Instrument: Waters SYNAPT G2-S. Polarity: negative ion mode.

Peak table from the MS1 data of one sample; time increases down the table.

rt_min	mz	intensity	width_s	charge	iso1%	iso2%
7.55	313.237	5.3e2	9	-	-	-
7.55	793.438	3.2e2	8	-	-	-
7.55	258.037	2.4e2	23	-	-	-
7.57	351.181	1.2e3	7	-	-	-
7.57	290.142	1.1e3	10	-	-	-
7.57	116.927	5.4e2	13	-	-	-
7.57	277.108	4.6e2	4	-	-	-
7.57	349.038	3.5e2	9	-	-	-
7.57	251.092	3.2e2	11	-	-	-
7.57	499.216	2.3e2	21	-	-	-
7.57	513.079	2.2e2	13	-	-	-
7.59	363.181	2.4e3	17	1	19	-
7.59	207.069	8.9e2	10	-	-	-
7.59	284.032	8.9e2	9	-	-	-
7.59	526.037	5.3e2	9	-	-	-
7.59	514.076	2.1e2	18	-	-	-
7.60	183.102	1.8e3	7	1	12	-
7.60	411.977	6.3e2	34	-	-	-
7.60	315.251	2.8e2	8	-	-	-
7.62	400.997	4.3e2	9	-	-	-
7.62	486.089	3.0e2	14	-	-	-
7.62	358.132	2.8e2	9	-	-	-
7.62	471.086	2.7e2	31	-	-	-
7.64	547.015	4.3e2	21	-	-	-
7.64	313.111	3.1e2	10	-	-	-
7.64	400.086	2.5e2	10	-	-	-
7.64	291.197	2.1e2	4	-	-	-
7.64	279.125	1.7e2	11	-	-	-
7.66	349.165	1.1e3	14	1	23	-
7.66	309.207	9.7e2	7	1	20	-
7.66	335.185	4.1e2	8	-	-	-
7.66	193.090	3.8e2	10	-	-	-
7.66	364.186	2.4e2	6	-	-	-
7.66	189.040	1.8e2	12	-	-	-
7.66	275.093	1.7e2	8	-	-	-
7.67	615.356	1.6e3	6	-	-	-
7.67	343.212	1.0e3	4	-	-	-
7.67	365.196	7.0e2	6	1	26	-
7.67	358.135	3.0e2	9	-	-	-
7.67	309.169	2.8e2	13	-	-	-
7.67	314.106	1.6e2	14	-	-	-
7.69	365.034	7.3e2	9	-	-	-
7.69	359.063	4.2e2	7	-	-	-
7.69	588.212	2.4e2	25	-	-	-
7.69	386.164	1.8e2	13	-	-	-
7.69	302.145	1.7e2	14	-	-	-
7.72	309.101	2.3e3	11	1	12	-
7.72	535.255	1.1e3	5	-	-	-
7.72	955.465	4.3e2	8	-	-	-
7.72	178.965	2.4e2	13	-	-	-
7.74	411.980	5.1e2	12	-	-	-
7.74	547.022	2.4e2	8	-	-	-
7.74	223.172	1.8e2	8	-	-	-
7.74	500.726	1.7e2	8	-	-	-
7.75	342.138	4.6e2	15	-	-	-
7.75	269.045	4.4e2	35	-	-	-
7.75	343.050	2.8e2	8	-	-	-
7.75	791.379	2.3e2	14	-	-	-
7.75	1003.194	2.0e2	9	-	-	-
7.75	1033.207	1.9e2	10	-	-	-
7.77	301.157	9.1e2	5	-	-	-
7.77	232.975	3.6e2	17	-	-	-
7.77	326.142	2.3e2	10	-	-	-
7.79	342.229	1.7e3	8	-	-	-
7.79	351.181	1.6e3	6	1	20	-
7.79	794.406	1.0e3	5	-	-	-
7.79	194.082	8.0e2	3	-	-	-
7.79	444.168	2.0e2	9	-	-	-
7.79	191.019	1.8e2	21	-	-	-
7.80	763.428	1.8e3	5	1	40	-
7.80	791.388	5.9e2	8	-	-	-
7.82	339.201	3.2e2	22	-	-	-
7.82	376.998	2.0e2	6	-	-	-
7.84	379.211	2.9e2	23	-	-	-
7.84	611.136	2.7e2	8	-	-	-
7.86	293.139	1.0e3	11	1	15	-
7.86	253.109	3.1e2	6	-	-	-
7.86	414.157	2.7e2	9	-	-	-
7.86	307.191	2.0e2	13	-	-	-
7.87	275.096	6.3e2	11	-	-	-
7.87	381.227	3.8e2	6	-	-	-
7.87	229.054	2.7e2	5	-	-	-
7.87	273.029	2.0e2	10	-	-	-
7.87	201.112	1.6e2	6	-	-	-
7.90	364.019	6.3e2	9	-	-	-
7.90	486.088	3.8e2	7	-	-	-
7.90	547.021	2.5e2	7	-	-	-
7.92	265.145	2.9e3	9	1	18	-
7.92	363.018	2.7e3	8	1	12	-
7.92	311.223	2.7e3	5	1	22	-
7.92	335.060	1.5e3	9	-	-	-
7.92	283.061	1.1e3	6	1	20	-
7.92	336.062	6.6e2	9	-	-	-
7.92	955.456	2.7e2	9	-	-	-
7.92	124.007	2.3e2	9	-	-	-
7.92	327.218	2.2e2	10	-	-	-
7.92	371.161	1.8e2	6	-	-	-
7.94	379.013	5.6e2	8	1	25	-
7.95	351.182	1.1e3	5	-	-	-
7.97	611.143	4.0e2	18	1	28	-
